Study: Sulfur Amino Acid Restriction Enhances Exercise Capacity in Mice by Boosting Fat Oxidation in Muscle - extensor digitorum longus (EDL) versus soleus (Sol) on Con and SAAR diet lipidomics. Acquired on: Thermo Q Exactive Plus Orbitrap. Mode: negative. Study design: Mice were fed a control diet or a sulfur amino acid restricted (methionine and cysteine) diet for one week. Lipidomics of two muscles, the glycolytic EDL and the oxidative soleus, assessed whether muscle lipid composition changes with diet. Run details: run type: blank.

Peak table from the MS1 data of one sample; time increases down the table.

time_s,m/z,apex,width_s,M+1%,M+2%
745,257.949,1.8e4,53,-,-
745,812.590,1.7e4,10,-,-
746,668.321,5.4e4,10,-,-
746,543.455,2.9e4,11,-,-
746,861.451,2.5e4,54,-,-
746,331.176,2.4e4,9,-,-
746,679.628,2.3e4,21,-,-
746,451.843,2.3e4,80,-,-
746,253.108,1.8e4,34,-,-
746,359.878,1.8e4,21,-,-
746,319.771,1.6e4,39,-,-
748,768.312,5.9e4,10,-,-
748,640.516,2.2e4,13,-,-
748,333.156,2.0e4,46,-,-
748,259.155,1.9e4,26,-,-
748,206.906,1.7e4,11,-,-
748,225.186,1.7e4,24,-,-
748,238.870,1.6e4,10,-,-
748,407.293,1.5e4,11,-,-
748,233.979,1.5e4,11,-,-
749,255.362,3.2e4,53,-,-
749,453.395,2.5e4,10,-,-
749,341.270,1.9e4,59,-,-
749,587.266,1.9e4,14,-,-
749,313.130,1.8e4,16,-,-
751,523.510,3.1e4,11,-,-
751,200.950,2.2e4,40,-,-
751,201.904,2.2e4,57,-,-
751,263.129,1.8e4,14,-,-
751,242.221,1.7e4,14,-,-
752,355.322,2.3e4,9,-,-
752,863.598,2.2e4,40,-,-
752,554.313,2.1e4,59,-,-
752,357.156,1.8e4,23,-,-
752,255.953,1.7e4,31,-,-
753,343.140,1.5e4,10,-,-
755,353.216,1.9e4,51,-,-
755,651.557,1.9e4,13,-,-
755,235.134,1.6e4,7,-,-
756,365.342,2.8e4,7,-,-
756,262.856,2.2e4,37,-,-
758,635.563,5.0e4,19,61,-
758,509.458,4.4e4,10,-,-
758,843.636,2.3e4,7,-,-
758,665.547,1.8e4,9,-,-
758,237.871,1.6e4,27,-,-
761,672.293,4.8e4,10,-,-
761,665.574,3.1e4,26,52,-
761,255.365,2.8e4,13,-,-
761,321.814,2.4e4,59,-,-
761,584.490,2.4e4,9,-,-
761,997.765,2.0e4,32,-,-
761,362.982,2.0e4,31,-,-
761,383.168,1.9e4,53,-,-
761,336.899,1.8e4,16,-,-
761,713.584,1.7e4,11,-,-
761,701.334,1.7e4,16,-,-
761,479.256,1.6e4,20,-,-
761,233.861,1.6e4,14,-,-
762,558.174,3.0e4,13,-,-
762,709.647,2.9e4,14,-,-
762,568.125,2.8e4,114,-,-
762,712.622,2.8e4,7,-,-
762,560.171,2.6e4,10,-,-
762,813.546,1.9e4,9,-,-
762,431.228,1.9e4,43,-,-
762,769.315,1.9e4,11,-,-
763,727.602,3.7e4,14,-,-
763,335.296,3.1e4,13,-,-
763,728.603,3.0e4,19,-,-
763,548.162,2.9e4,70,-,-
763,267.124,1.6e4,11,-,-
763,200.805,1.4e4,17,-,-
765,607.567,3.1e4,11,-,-
765,255.106,2.4e4,20,-,-
765,758.971,2.4e4,14,-,-
765,923.632,2.0e4,53,-,-
765,407.293,1.5e4,16,-,-
765,491.317,1.5e4,11,-,-
765,269.103,1.5e4,10,-,-
765,693.605,1.4e4,13,-,-
766,725.642,2.9e4,24,-,-
766,731.621,2.2e4,9,-,-
766,425.400,2.0e4,10,-,-
766,267.144,1.7e4,19,-,-
766,299.829,1.4e4,9,-,-
768,968.224,4.3e4,7,78,-
768,239.060,2.6e4,13,-,-
768,412.162,2.0e4,11,-,-
768,341.161,1.8e4,44,-,-
768,736.228,1.6e4,13,-,-
768,327.218,1.6e4,27,-,-
768,439.416,1.6e4,6,-,-
768,301.202,1.5e4,20,-,-
769,829.577,4.6e4,11,66,-
769,353.343,4.2e4,44,-,-
769,212.911,3.1e4,100,-,-
769,498.171,1.5e4,16,-,-
771,323.296,5.2e4,11,-,-
771,248.080,2.2e4,14,-,-
771,789.635,2.2e4,20,-,-
771,763.264,1.9e4,11,-,-
771,863.067,1.8e4,29,-,-
771,686.568,1.6e4,16,-,-
771,423.349,1.6e4,9,-,-
771,235.134,1.6e4,23,-,-
771,343.176,1.6e4,20,-,-
771,319.879,1.5e4,13,-,-
772,605.552,2.1e4,10,-,-
772,595.495,1.8e4,7,-,-
772,229.970,1.6e4,11,-,-
772,668.550,1.4e4,10,-,-
774,263.772,2.3e4,61,-,-
774,649.579,2.0e4,9,-,-
774,290.969,1.7e4,36,-,-
774,384.943,1.6e4,13,-,-
774,410.162,1.5e4,19,-,-
775,261.775,2.2e4,60,-,-
775,523.473,1.9e4,20,-,-
775,245.984,1.8e4,40,-,-
775,833.562,1.7e4,23,-,-
775,665.966,1.6e4,10,-,-
776,520.352,2.8e4,22,-,-
776,565.521,2.7e4,16,-,-
776,659.551,1.8e4,11,-,-
776,327.254,1.6e4,34,-,-
778,664.293,5.2e4,10,-,-
778,301.987,3.0e4,9,-,-
778,303.985,2.9e4,7,-,-
778,760.307,2.1e4,13,-,-
778,403.197,1.9e4,14,-,-
778,331.140,1.9e4,19,-,-
778,763.284,1.8e4,13,-,-
778,256.913,1.6e4,33,-,-
778,864.445,1.5e4,17,-,-
779,467.411,2.2e4,10,-,-
779,255.952,2.1e4,24,-,-
779,313.130,2.0e4,36,-,-
779,753.578,1.7e4,26,-,-
779,301.166,1.6e4,17,-,-
779,253.108,1.5e4,24,-,-
781,637.578,5.6e4,23,49,-
781,711.010,3.1e4,64,-,-
781,673.297,2.6e4,7,-,-
781,355.856,2.2e4,57,-,-
781,396.146,1.9e4,33,-,-
781,359.878,1.7e4,18,-,-
781,238.870,1.7e4,21,-,-
781,290.874,1.7e4,21,-,-
781,257.952,1.4e4,16,-,-
782,651.594,4.1e4,31,-,-
782,522.322,4.1e4,19,-,-
782,758.969,2.6e4,30,-,-
782,512.289,2.1e4,49,-,-
782,235.098,2.0e4,30,-,-
782,677.610,1.8e4,10,-,-
782,343.140,1.7e4,17,-,-
784,316.880,2.0e4,44,-,-
785,623.563,2.4e4,7,-,-
785,369.338,2.3e4,16,-,-
785,357.853,2.1e4,50,-,-
786,607.567,4.7e4,14,37,-
786,663.640,4.4e4,8,-,-
786,753.673,2.3e4,8,-,-
786,781.585,2.2e4,23,-,-
786,786.302,2.2e4,6,-,-
786,297.135,2.0e4,83,-,-
786,226.824,2.0e4,19,-,-
786,264.853,2.0e4,33,-,-
786,465.431,1.9e4,29,-,-
786,701.334,1.7e4,14,-,-
786,407.293,1.4e4,11,-,-
788,824.483,4.8e4,7,-,-
788,947.911,4.2e4,10,84,-
788,621.583,3.0e4,8,-,-
788,535.510,2.9e4,18,-,-
788,239.202,1.8e4,14,-,-
789,975.816,4.5e4,8,51,-
789,826.480,3.8e4,10,-,-
789,989.833,3.4e4,7,-,-
789,255.105,3.2e4,25,-,-
789,209.155,2.8e4,173,-,-
789,920.882,2.4e4,7,-,-
789,379.083,2.3e4,66,-,-
789,665.966,2.0e4,20,-,-
789,407.281,2.0e4,18,-,-
791,605.551,3.0e4,13,-,-
791,551.541,2.9e4,11,-,-
792,283.418,4.1e4,31,-,-
792,844.379,4.0e4,15,-,-
792,255.363,3.8e4,43,-,-
792,650.949,3.7e4,8,-,-
792,761.590,2.7e4,15,-,-
792,358.946,2.0e4,17,-,-
793,772.625,6.3e4,6,-,-
793,774.612,6.1e4,13,-,-
793,325.166,5.4e4,16,-,-
793,746.941,5.0e4,10,-,-
793,718.956,5.0e4,10,-,-
793,993.789,4.7e4,7,-,-
793,815.648,4.6e4,8,-,-
793,283.109,3.5e4,27,-,-
793,686.568,2.3e4,21,-,-
793,693.603,1.7e4,17,-,-
795,801.590,6.0e4,11,-,-
795,777.590,6.0e4,13,-,-
795,907.636,5.4e4,11,-,-
795,977.796,5.3e4,13,96,-
795,801.637,5.1e4,14,74,-
795,679.562,4.8e4,14,-,-
795,771.624,4.7e4,11,-,-
795,842.818,4.7e4,14,-,-
795,706.959,4.0e4,202,-,-
795,215.129,3.4e4,63,-,-
795,965.864,3.2e4,11,57,-
795,813.636,2.9e4,14,-,-
796,819.510,5.4e4,14,67,-
796,393.299,4.8e4,7,-,-
796,479.374,3.7e4,7,-,-
796,835.508,3.6e4,40,-,-
796,689.966,3.5e4,140,-,-
796,270.252,3.3e4,70,-,-
798,745.975,4.8e4,13,-,-
798,675.990,3.0e4,50,-,-
798,744.006,2.9e4,13,-,-
798,243.087,2.8e4,37,-,-
798,388.156,2.6e4,11,-,-
798,299.114,2.3e4,43,-,-
799,704.401,4.8e4,10,-,-
799,663.969,3.5e4,11,-,-
799,315.181,3.1e4,11,-,-
799,397.226,2.9e4,10,-,-
799,849.638,2.8e4,17,-,-
799,215.005,2.2e4,108,-,-
799,801.669,2.2e4,11,-,-
800,522.322,6.2e4,10,-,-
800,523.330,3.5e4,107,-,-
800,619.309,3.2e4,13,-,-
800,537.489,2.4e4,28,-,-
802,760.294,3.2e4,35,-,-
802,469.029,3.1e4,66,-,-
802,341.966,2.9e4,110,-,-
802,767.564,2.8e4,18,-,-
802,419.314,2.7e4,7,-,-
802,705.962,2.6e4,88,-,-
802,595.541,2.4e4,20,-,-
802,704.965,2.1e4,11,-,-
803,619.568,5.7e4,14,50,-
803,465.431,2.2e4,7,-,-
803,229.969,2.0e4,14,-,-
803,341.223,1.7e4,20,-,-
805,283.413,2.8e4,29,-,-
805,295.264,2.6e4,14,-,-
805,692.960,2.5e4,144,-,-
805,311.223,2.2e4,6,-,-
805,262.856,1.9e4,21,-,-
805,255.692,1.8e4,33,-,-
806,612.521,5.8e4,11,55,-
806,710.368,5.5e4,11,-,-
806,712.364,4.9e4,9,53,-
806,725.641,3.6e4,145,-,-
806,461.312,2.7e4,61,-,-
806,404.105,2.4e4,16,-,-
806,341.830,2.3e4,20,-,-
806,766.616,2.3e4,17,-,-
806,259.155,2.3e4,40,-,-
806,239.060,2.2e4,9,-,-
806,309.101,2.0e4,10,-,-
806,682.563,1.9e4,11,-,-
806,403.197,1.7e4,13,-,-
808,283.112,3.8e4,58,-,-
808,585.502,3.2e4,9,-,-
808,758.955,2.5e4,29,-,-
808,213.077,2.4e4,24,-,-
808,681.981,2.2e4,33,-,-
808,257.948,1.9e4,30,-,-
808,821.607,1.9e4,6,-,-
809,724.622,3.5e4,19,-,-
809,255.102,2.7e4,41,-,-
809,761.925,2.3e4,21,-,-
809,283.155,2.1e4,33,-,-
809,863.599,2.0e4,20,-,-
809,244.976,1.9e4,51,-,-
810,305.180,5.1e4,10,-,-
810,678.614,2.2e4,14,-,-
810,705.576,2.2e4,10,-,-
812,257.176,2.6e4,21,-,-
812,271.192,1.7e4,29,-,-
813,668.657,4.6e4,10,-,-
813,769.647,4.2e4,16,62,-
813,737.676,3.5e4,11,-,-
813,261.892,2.3e4,30,-,-
813,207.103,2.3e4,17,-,-
813,755.531,2.2e4,6,-,-
813,682.334,2.1e4,10,-,-
815,593.551,4.9e4,10,-,-
815,677.610,4.1e4,26,-,-
815,811.588,2.4e4,26,-,-
815,359.878,1.9e4,11,-,-
815,357.853,1.7e4,11,-,-
815,707.959,1.6e4,24,-,-
816,789.277,3.6e4,31,-,-
816,747.262,2.8e4,11,-,-
816,396.146,2.4e4,17,-,-
816,416.075,2.4e4,24,-,-
816,417.322,2.1e4,18,-,-
816,311.223,2.1e4,33,-,-
816,255.954,1.9e4,27,-,-
816,301.826,1.9e4,6,-,-
816,327.218,1.7e4,20,-,-
818,841.576,4.2e4,19,78,-
818,259.082,2.5e4,227,-,-
818,264.853,2.3e4,34,-,-
818,512.289,1.9e4,20,-,-
819,858.604,4.5e4,27,-,-
819,703.300,4.4e4,10,-,-
819,760.299,2.5e4,11,-,-
819,887.618,1.9e4,16,-,-
819,288.877,1.8e4,16,-,-
820,690.285,6.1e4,9,-,-
820,688.967,2.9e4,158,-,-
820,666.241,2.5e4,6,-,-
820,202.903,2.4e4,40,-,-
820,548.162,2.3e4,33,-,-
820,331.140,2.1e4,57,-,-
820,676.280,2.1e4,6,-,-
820,423.223,2.1e4,30,-,-
820,461.239,1.7e4,16,-,-
822,563.541,6.0e4,11,37,-
822,649.614,2.8e4,13,-,-
822,407.389,2.7e4,7,-,-
822,710.595,2.5e4,14,-,-
823,649.553,5.4e4,13,-,-
823,768.312,2.1e4,11,-,-
823,297.171,1.8e4,27,-,-
825,467.447,3.5e4,27,-,-
825,707.620,3.4e4,30,-,-
825,588.203,3.1e4,9,-,-
825,761.591,2.9e4,24,-,-
825,522.323,2.3e4,9,-,-
825,295.155,2.3e4,31,-,-
825,355.856,2.0e4,27,-,-
826,781.548,6.2e4,10,59,-
826,488.151,4.1e4,33,-,-
826,586.206,3.1e4,7,-,-
826,240.871,2.2e4,71,-,-
826,672.273,2.1e4,6,-,-
826,681.981,1.9e4,10,-,-
826,225.799,1.6e4,14,-,-
828,222.842,4.7e4,243,-,-
828,448.100,2.1e4,20,-,-
828,301.129,2.0e4,9,-,-
828,255.160,1.9e4,14,-,-
828,341.270,1.8e4,20,-,-
829,261.775,3.1e4,90,-,-
829,763.269,2.6e4,71,-,-
829,359.171,2.5e4,50,-,-
829,418.072,2.4e4,29,-,-
829,357.156,2.3e4,48,-,-
829,268.942,2.0e4,38,-,-
830,395.389,4.1e4,50,-,-
830,200.950,2.1e4,29,-,-
830,710.368,1.7e4,7,-,-
832,864.576,3.6e4,7,79,-
832,675.990,2.6e4,97,-,-
832,607.567,2.4e4,13,-,-
832,753.577,2.2e4,13,-,-
832,223.020,2.1e4,43,-,-
832,309.102,1.9e4,37,-,-
833,683.598,5.0e4,71,-,-
833,431.229,2.7e4,17,-,-
833,290.969,2.5e4,47,-,-
833,269.103,2.5e4,10,-,-
833,388.156,2.2e4,13,-,-
833,228.205,1.9e4,24,-,-
833,362.982,1.8e4,14,-,-
833,401.218,1.7e4,10,-,-
835,255.364,2.9e4,93,-,-
835,760.293,2.8e4,53,-,-
835,744.278,2.7e4,43,-,-
835,495.442,2.6e4,10,-,-
835,211.098,2.3e4,150,-,-
835,966.763,2.3e4,11,-,-
835,747.254,2.2e4,33,-,-
835,225.150,1.7e4,16,-,-
836,693.640,3.7e4,13,-,-
836,807.613,2.7e4,40,-,-
836,686.569,2.3e4,46,-,-
836,295.155,2.1e4,27,-,-
837,680.319,4.1e4,7,-,-
837,808.387,3.0e4,10,-,-
837,501.205,2.3e4,23,-,-
837,864.444,2.1e4,66,-,-
837,313.130,2.1e4,28,-,-
837,672.589,2.0e4,51,-,-
837,271.155,1.7e4,13,-,-
839,729.648,5.9e4,13,33,-
839,341.161,2.8e4,81,-,-
839,565.520,2.6e4,7,-,-
839,467.411,2.6e4,20,-,-
